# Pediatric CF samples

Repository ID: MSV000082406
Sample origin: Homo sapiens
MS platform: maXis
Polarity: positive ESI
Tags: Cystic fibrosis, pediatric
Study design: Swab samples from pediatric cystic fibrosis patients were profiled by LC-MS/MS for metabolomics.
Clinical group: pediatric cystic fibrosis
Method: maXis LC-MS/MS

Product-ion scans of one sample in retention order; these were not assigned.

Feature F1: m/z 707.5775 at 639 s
157.077 44
191.180 42
197.114 46
197.149 43
227.196 109
232.904 58
310.282 167
311.293 159
312.292 65
365.137 585
366.136 313
498.959 60
703.511 60
704.498 94
704.549 63
705.483 161
705.563 66
707.578 999

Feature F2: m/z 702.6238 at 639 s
149.132 58
261.146 106
293.209 64
309.279 999
310.281 269
311.286 223
365.138 185
387.251 124
388.263 60
415.207 46
417.232 147
546.427 51
591.398 54
687.482 46
699.483 131
699.547 103
700.475 50
700.540 128

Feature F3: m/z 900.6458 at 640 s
115.078 390
117.092 256
157.123 207
175.131 449
215.165 234
233.173 480
291.214 354
447.288 283
476.327 235
505.330 209
563.369 199
621.414 244
897.670 549
897.734 327
898.180 441
898.606 231
898.679 447
900.656 999

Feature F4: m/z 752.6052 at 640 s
89.060 45
111.118 52
187.143 43
252.879 42
267.213 48
309.286 51
310.284 89
311.295 99
312.308 48
351.219 60
531.757 45
607.439 66
618.437 47
748.593 42
749.616 98
750.516 68
750.598 80
752.607 999

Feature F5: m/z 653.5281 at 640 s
211.095 61
309.274 47
337.103 999
338.104 279
339.113 66
411.358 36
638.606 37
651.504 62
653.528 246

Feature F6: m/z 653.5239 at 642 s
183.103 49
239.140 39
329.210 37
337.103 999
338.108 150
401.232 82
411.360 65
651.527 57

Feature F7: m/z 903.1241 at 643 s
117.091 212
157.121 326
175.132 266
215.141 148
215.163 127
233.173 164
244.165 122
273.191 226
331.231 158
389.255 204
563.378 167
621.416 156
679.461 143
899.666 191
900.156 409
900.645 721
901.139 233
903.123 999

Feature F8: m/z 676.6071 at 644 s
133.086 57
283.261 999
284.265 210
337.103 270
365.134 512
366.145 32
674.527 38

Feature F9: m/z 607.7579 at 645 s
117.090 999
157.105 293
157.119 275
175.132 528
215.140 224
226.950 340
233.173 849
291.214 644
313.201 270
360.250 217
389.248 633
390.248 205
447.294 506
505.334 661
553.369 217
563.375 744
605.437 755
605.504 354

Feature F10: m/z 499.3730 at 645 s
81.068 47
85.094 80
133.097 40
184.882 46
195.125 56
215.101 649
243.135 53
261.120 86
298.300 47
307.253 67
345.088 62
365.131 131
405.429 51
427.203 57
431.342 41
456.232 48
461.385 47
499.370 999

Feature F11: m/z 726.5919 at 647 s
151.109 41
186.121 26
231.154 24
283.268 56
284.268 38
285.263 52
351.226 32
383.319 32
389.241 37
409.767 28
447.285 34
563.379 35
588.543 35
603.394 24
621.422 28
723.576 58
724.581 47
726.591 999

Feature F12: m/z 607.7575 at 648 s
115.074 406
117.093 659
157.122 463
175.134 673
176.132 215
186.124 400
233.174 442
371.236 217
389.251 924
409.770 202
447.293 999
448.292 208
487.319 256
496.332 256
505.334 641
506.336 365
561.362 210
563.377 594

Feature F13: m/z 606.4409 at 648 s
99.080 164
117.090 467
175.132 791
186.120 252
233.173 453
273.182 177
291.214 170
331.207 207
371.242 175
387.234 191
389.249 539
395.369 352
438.291 274
447.290 999
505.336 662
563.373 603
564.380 284
604.461 215

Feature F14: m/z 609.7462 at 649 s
117.090 213
157.120 229
175.133 319
337.104 189
351.225 156
389.245 431
409.268 192
438.292 184
445.272 171
447.290 500
467.306 207
503.324 197
505.341 242
506.345 176
563.377 435
607.462 348
607.525 155
609.744 999

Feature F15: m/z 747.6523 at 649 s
262.250 92
263.256 92
309.277 999
310.278 237
311.286 79
353.298 42
745.516 42
745.560 42

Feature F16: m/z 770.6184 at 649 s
126.105 70
157.098 68
167.112 63
175.129 68
177.105 68
283.260 148
284.261 76
293.216 71
331.149 78
338.112 106
395.366 85
403.243 66
715.535 95
766.579 116
767.509 90
767.595 445
768.608 186
770.616 999

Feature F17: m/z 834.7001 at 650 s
117.090 50
133.084 51
161.096 58
177.110 39
183.210 32
271.260 44
309.277 999
310.279 305
353.306 41
441.355 45
629.447 38
653.591 33
764.561 290
765.568 213
766.553 40
831.691 58
832.570 44
834.698 323

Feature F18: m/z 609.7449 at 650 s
117.091 313
167.104 194
175.132 349
186.124 399
233.173 390
313.196 221
371.238 354
380.250 173
389.251 475
445.277 209
447.293 680
448.298 241
505.334 468
506.335 186
563.368 336
607.455 531
607.527 174
609.742 999

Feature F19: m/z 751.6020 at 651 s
121.104 18
133.100 21
204.148 16
207.142 18
227.197 22
309.277 81
310.279 71
311.287 92
312.295 19
337.105 16
338.111 18
351.206 16
465.333 37
747.642 20
748.597 28
748.644 39
749.585 47
751.601 999

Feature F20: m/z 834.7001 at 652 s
309.276 999
310.281 207
315.285 31
764.555 86
765.566 56
831.676 30
832.662 46
834.692 103

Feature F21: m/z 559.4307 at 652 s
143.107 33
261.143 53
275.162 999
275.210 31
276.160 115
301.173 43
411.365 30
557.424 36
559.427 190

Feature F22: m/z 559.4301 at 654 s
135.077 42
155.110 32
173.090 33
213.185 31
217.089 37
255.238 34
259.147 40
273.137 44
275.160 999
276.162 271
301.182 51
304.192 30
315.312 36
557.408 72
559.428 158

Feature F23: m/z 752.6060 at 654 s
89.062 34
111.117 24
195.049 27
275.189 24
284.257 23
310.269 31
311.289 38
353.236 49
379.227 30
424.353 23
465.340 28
471.332 48
749.483 28
749.545 36
749.622 36
750.593 39
750.652 28
752.606 999

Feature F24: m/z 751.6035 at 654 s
147.121 14
157.102 12
185.133 15
227.203 17
309.278 73
310.281 93
311.290 47
312.292 20
351.214 13
396.924 12
463.306 13
465.335 15
747.587 11
747.654 24
748.529 16
748.588 11
749.570 22
751.605 999

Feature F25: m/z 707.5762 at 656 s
113.060 19
133.083 23
227.213 18
231.176 27
309.275 64
310.278 62
311.294 99
312.292 44
345.207 20
365.135 446
366.136 60
367.132 16
643.422 29
703.494 21
704.494 26
705.488 30
705.570 20
707.578 999

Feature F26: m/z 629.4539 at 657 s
233.074 451
283.261 999
284.264 124
311.293 79
316.168 62
317.172 208
319.185 91
325.197 84
325.304 55
343.184 113
343.230 69
345.198 442
346.208 174
347.216 123
397.374 53
571.443 59
627.448 131
629.458 409

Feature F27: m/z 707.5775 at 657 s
227.199 25
275.184 17
283.260 21
309.280 27
310.278 44
311.291 106
312.296 47
328.243 18
365.090 19
365.134 402
366.138 92
397.376 17
423.250 17
704.508 23
705.474 20
705.512 23
705.583 34
707.578 999

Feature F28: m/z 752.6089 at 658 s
123.116 25
127.111 25
133.085 31
199.150 32
227.200 144
248.133 22
309.278 61
311.294 31
369.126 25
401.296 24
412.378 23
423.356 24
441.233 24
629.452 30
749.547 38
749.644 42
750.612 29
752.607 999

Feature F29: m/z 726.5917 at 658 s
89.061 21
99.083 25
111.079 21
119.090 21
123.115 22
142.076 22
151.111 34
283.266 28
284.258 29
285.279 23
415.208 21
437.394 22
438.283 23
470.295 22
688.574 22
723.569 220
724.573 162
726.589 999

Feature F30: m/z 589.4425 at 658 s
95.087 46
111.043 40
177.121 41
199.164 66
273.120 46
275.155 40
283.260 101
284.261 40
301.169 48
305.171 999
306.174 106
311.189 44
319.188 48
320.215 40
586.550 38
587.435 148
587.547 73
589.439 458

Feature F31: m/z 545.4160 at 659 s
174.135 66
175.109 53
199.171 72
201.154 53
213.151 83
233.113 999
234.120 181
235.135 93
251.121 121
261.091 87
261.150 199
262.144 77
263.163 115
308.217 55
337.108 130
543.395 80
543.426 63
545.412 614

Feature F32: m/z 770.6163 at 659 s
117.092 81
165.093 36
166.085 42
177.123 35
200.058 39
285.263 37
354.248 39
395.362 49
483.259 74
485.299 37
487.298 49
629.455 63
745.166 36
766.579 64
767.537 74
767.598 603
768.600 245
770.619 999

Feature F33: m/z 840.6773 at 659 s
192.183 69
193.130 78
227.201 999
228.205 158
233.177 101
271.227 74
283.262 181
291.232 76
311.292 61
361.296 61
383.239 82
426.374 66
466.812 61
531.415 62
543.391 80
774.576 62
837.585 93
838.617 124

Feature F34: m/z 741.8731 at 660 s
117.090 227
157.120 418
175.134 514
233.175 596
262.250 455
300.287 235
309.281 621
447.294 298
544.507 969
545.505 318
562.516 999
563.376 345
563.526 395
679.461 238
724.571 909
725.576 231
737.502 228
739.578 546

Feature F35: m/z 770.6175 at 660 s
227.140 60
262.253 58
283.260 95
284.263 85
285.269 38
298.163 33
329.873 40
333.724 33
337.101 39
353.266 46
395.360 42
411.417 44
649.457 44
766.578 55
766.657 42
767.605 478
768.611 183
770.619 999

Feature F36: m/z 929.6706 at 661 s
101.096 184
115.073 310
117.092 713
157.124 264
159.135 392
175.130 606
215.146 233
233.175 486
244.164 202
273.185 306
291.217 307
679.463 256
911.633 179
926.673 199
926.707 218
927.177 364
927.665 456
929.665 999

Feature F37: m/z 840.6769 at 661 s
85.104 52
111.082 100
133.087 104
177.114 84
183.215 69
227.199 999
228.203 155
267.128 58
271.225 75
283.264 162
331.219 62
467.332 51
529.402 52
677.435 54
679.450 51
837.616 86
837.690 64
840.673 415

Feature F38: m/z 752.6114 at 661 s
117.089 32
186.158 25
207.146 24
221.055 24
227.199 449
228.201 90
309.274 33
311.291 58
365.138 34
411.353 28
471.313 24
547.413 24
629.442 48
749.582 95
750.515 25
750.566 56
750.605 47
752.610 999

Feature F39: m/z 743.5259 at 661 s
115.075 131
175.133 230
233.173 215
262.250 186
309.278 999
310.276 135
389.257 113
447.298 110
505.342 137
544.505 237
545.509 117
562.516 237
563.378 139
563.522 157
724.573 179
725.571 111
737.512 125
741.559 135

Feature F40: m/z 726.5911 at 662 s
127.074 36
149.101 27
185.110 26
213.122 26
262.253 74
263.205 25
263.253 35
283.264 31
291.158 33
313.203 39
365.134 27
383.374 31
397.385 32
417.221 37
447.298 25
723.571 346
724.574 219
726.594 999

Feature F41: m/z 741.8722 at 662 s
117.091 999
157.121 420
175.133 540
233.173 366
262.256 315
291.218 352
309.279 850
447.296 664
505.334 365
544.502 892
545.505 400
562.518 650
563.523 287
621.413 400
724.573 600
737.506 326
738.508 266
739.576 475

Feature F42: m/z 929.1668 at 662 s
117.090 306
157.127 242
175.133 609
186.123 290
206.140 193
233.175 381
235.156 217
291.217 232
302.210 193
302.708 216
349.259 185
505.331 245
563.375 244
679.466 235
925.677 270
926.687 613
927.188 427
929.167 999

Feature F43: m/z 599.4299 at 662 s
125.094 82
151.111 199
152.120 63
159.079 80
179.104 88
261.179 76
278.175 62
309.267 70
315.150 101
317.170 142
319.190 950
365.138 108
411.364 192
443.348 999
444.352 432
485.364 177
597.480 78
599.425 83

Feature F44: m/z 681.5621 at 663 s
283.264 39
284.264 59
285.267 19
337.105 190
338.107 41
339.112 16
365.134 417
366.137 83
367.127 18
383.230 13
401.226 15
678.523 13
679.544 208
681.563 999

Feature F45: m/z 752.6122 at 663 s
123.136 22
135.116 26
189.162 21
227.200 462
228.204 40
309.283 31
310.281 77
311.285 36
371.232 27
411.359 40
467.377 26
469.291 27
629.461 25
749.544 39
749.589 59
749.657 42
750.629 32
752.608 999

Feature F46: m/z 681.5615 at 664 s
283.262 43
284.264 61
285.272 19
337.101 210
338.102 47
365.133 370
366.135 83
367.143 22
527.413 11
569.430 13
679.544 166
681.560 999

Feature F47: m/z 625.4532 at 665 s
117.091 437
157.123 449
175.133 999
233.173 383
261.183 215
273.183 217
291.214 387
380.249 301
389.250 603
409.268 236
425.300 213
447.293 721
505.329 368
563.371 326
621.416 380
622.421 222
623.459 569
623.518 309

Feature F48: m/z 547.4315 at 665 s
107.088 47
125.101 81
151.113 64
177.128 47
179.144 58
199.168 141
223.126 56
233.111 145
235.130 999
236.135 123
261.139 91
284.273 53
337.112 69
338.108 89
529.408 73
545.368 100
545.405 97
547.434 387

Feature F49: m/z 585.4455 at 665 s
113.089 60
121.102 112
127.120 50
151.115 61
177.139 67
211.146 54
251.127 52
265.188 56
273.255 51
275.153 79
283.338 54
301.178 999
302.180 288
303.154 51
305.179 72
583.434 88
583.464 83
585.445 434

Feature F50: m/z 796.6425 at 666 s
117.092 56
133.084 43
183.211 40
226.953 46
227.199 999
228.203 190
233.174 50
283.259 98
291.220 48
309.278 66
311.283 41
335.254 38
481.368 37
621.410 34
622.437 39
793.538 37
793.600 37
796.633 673

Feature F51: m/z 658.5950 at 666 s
135.121 35
226.949 31
260.123 32
297.271 30
309.276 999
310.282 197
311.295 141
312.285 47
319.190 62
345.233 97
361.239 50
373.233 36
375.208 36
401.227 60
403.250 93
655.492 51
656.487 36

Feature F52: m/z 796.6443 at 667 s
117.089 105
117.122 36
177.112 50
183.207 50
227.201 999
228.200 171
233.178 58
283.267 66
309.280 40
389.242 40
438.309 36
447.288 56
564.367 37
599.449 36
679.461 38
793.540 69
794.651 57
796.640 597

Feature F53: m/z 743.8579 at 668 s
115.076 118
117.091 150
157.122 152
175.132 283
233.175 253
244.164 129
273.183 120
291.215 147
309.278 999
310.283 216
389.252 160
447.293 323
505.333 162
563.381 210
621.422 220
679.460 163
737.512 113
741.571 280

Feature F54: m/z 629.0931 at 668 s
115.075 228
215.147 136
244.161 138
283.262 999
307.259 206
331.207 155
371.240 230
380.249 166
389.247 308
409.266 138
438.287 137
447.288 258
505.338 206
563.376 287
621.417 277
622.419 145
627.460 240
629.091 432

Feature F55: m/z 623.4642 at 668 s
115.076 208
117.090 343
157.124 349
175.133 400
211.093 308
215.161 203
233.173 658
291.221 226
331.206 158
389.247 431
447.294 234
448.298 202
505.329 425
563.367 491
621.419 508
621.463 250
621.545 188
623.459 999

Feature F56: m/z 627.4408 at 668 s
117.091 919
175.135 664
186.123 331
197.112 325
215.146 441
233.173 516
244.165 291
291.216 333
331.207 284
380.242 271
389.250 676
409.261 353
447.294 999
505.336 930
563.377 722
621.418 819
624.469 274
625.471 358

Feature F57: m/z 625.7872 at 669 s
108.084 248
117.092 492
157.121 226
175.131 639
186.122 544
211.094 255
233.176 760
291.217 310
313.200 258
389.248 647
429.277 281
447.293 999
448.296 302
505.333 799
506.340 306
563.376 516
621.417 736
623.464 439

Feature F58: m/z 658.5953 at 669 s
195.118 55
227.201 32
235.134 45
262.256 33
276.185 33
309.277 999
310.278 284
311.289 119
319.185 54
345.240 84
346.249 49
355.238 30
365.129 33
385.258 31
401.219 40
403.242 85
655.503 93

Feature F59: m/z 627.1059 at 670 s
117.090 788
157.122 436
175.131 999
215.144 447
233.176 550
313.202 362
380.243 255
389.249 713
390.254 266
409.263 480
438.294 270
445.276 263
447.294 766
448.292 343
467.306 252
505.333 736
563.376 815
621.418 682

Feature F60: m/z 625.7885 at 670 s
115.075 227
117.091 621
157.123 542
175.131 926
215.147 224
233.174 695
291.216 551
313.194 263
331.208 235
389.250 759
409.266 242
438.288 480
447.290 999
505.332 794
563.369 487
564.378 259
621.417 563
623.473 302

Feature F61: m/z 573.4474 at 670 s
119.084 116
136.121 88
157.098 107
243.100 128
261.110 205
261.146 999
262.144 147
270.265 87
289.174 345
291.160 86
301.170 94
311.295 102
337.100 345
365.147 110
411.360 875
412.358 290
571.427 120
573.445 577

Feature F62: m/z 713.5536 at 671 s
135.116 73
227.199 232
228.207 92
255.225 72
323.259 203
429.243 71
430.260 75
431.269 84
454.303 63
529.431 63
645.450 102
647.555 84
694.673 70
709.589 167
710.587 257
711.523 146
711.607 111
713.551 999

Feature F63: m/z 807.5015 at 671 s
283.259 82
323.255 32
337.103 314
338.105 62
381.253 33
493.383 999
494.387 362
495.390 58

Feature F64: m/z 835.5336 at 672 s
309.278 72
310.281 36
365.134 679
366.137 168
381.258 32
493.384 999
494.388 280
495.394 45
832.681 30

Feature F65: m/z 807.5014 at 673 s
283.262 32
337.104 322
338.106 74
381.259 63
493.384 999
494.387 292
495.389 59

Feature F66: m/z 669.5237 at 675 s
228.200 55
261.108 99
311.288 68
323.262 81
325.200 84
326.201 68
365.129 99
366.135 63
383.214 100
385.227 153
387.256 114
411.248 59
599.464 88
666.465 52
666.570 118
667.497 157
667.572 79
669.525 999

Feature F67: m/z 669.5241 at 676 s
108.086 37
151.121 40
228.201 41
303.143 41
323.265 42
325.199 110
365.135 236
366.136 40
383.224 95
385.238 84
386.234 46
387.247 112
599.455 88
665.575 43
666.573 72
667.485 143
667.531 102
669.527 999

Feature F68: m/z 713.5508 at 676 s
133.099 29
177.110 42
227.200 221
228.201 111
283.263 37
323.252 71
357.203 29
359.218 36
403.241 31
429.267 66
501.402 34
694.677 36
709.590 134
710.545 52
710.602 135
711.524 86
711.599 34
713.550 999

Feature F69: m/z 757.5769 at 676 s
83.054 68
133.105 64
220.215 59
227.202 135
228.207 118
229.201 76
262.250 105
285.179 62
323.261 103
324.262 70
343.215 54
445.229 170
753.626 103
754.586 89
754.634 133
755.594 103
755.633 103
757.585 999

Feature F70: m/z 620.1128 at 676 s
117.090 120
159.139 131
175.134 138
227.200 999
228.202 146
233.172 236
267.156 119
307.192 283
319.194 111
337.107 192
349.257 138
363.263 252
389.247 181
483.360 143
506.335 135
617.444 196
617.481 247
618.481 176

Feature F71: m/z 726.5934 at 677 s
109.106 26
121.101 25
207.136 40
245.222 32
250.244 29
262.255 149
263.064 27
283.264 59
284.264 29
352.954 23
445.248 26
447.285 29
528.504 53
546.523 24
723.496 27
723.575 178
724.573 87
726.591 999

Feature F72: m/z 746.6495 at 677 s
133.086 35
309.279 999
310.281 283
311.292 114
380.242 47
409.265 46
438.285 55
447.289 45
448.291 35
467.809 41
496.338 64
525.352 72
554.371 48
679.457 42
737.496 49
738.501 38
744.844 322
746.650 54

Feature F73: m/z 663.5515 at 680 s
117.094 18
121.103 16
207.138 21
227.200 517
228.202 73
229.203 18
309.274 28
310.275 25
311.295 90
325.196 25
361.238 16
365.134 23
661.495 24
661.546 17
663.549 999

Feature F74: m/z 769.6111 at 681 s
97.063 72
131.069 70
195.137 88
283.256 108
284.265 111
311.191 78
333.309 85
445.286 81
455.306 78
482.371 74
485.283 121
743.691 72
745.167 185
765.587 113
766.628 141
767.537 311
767.612 399
769.618 999
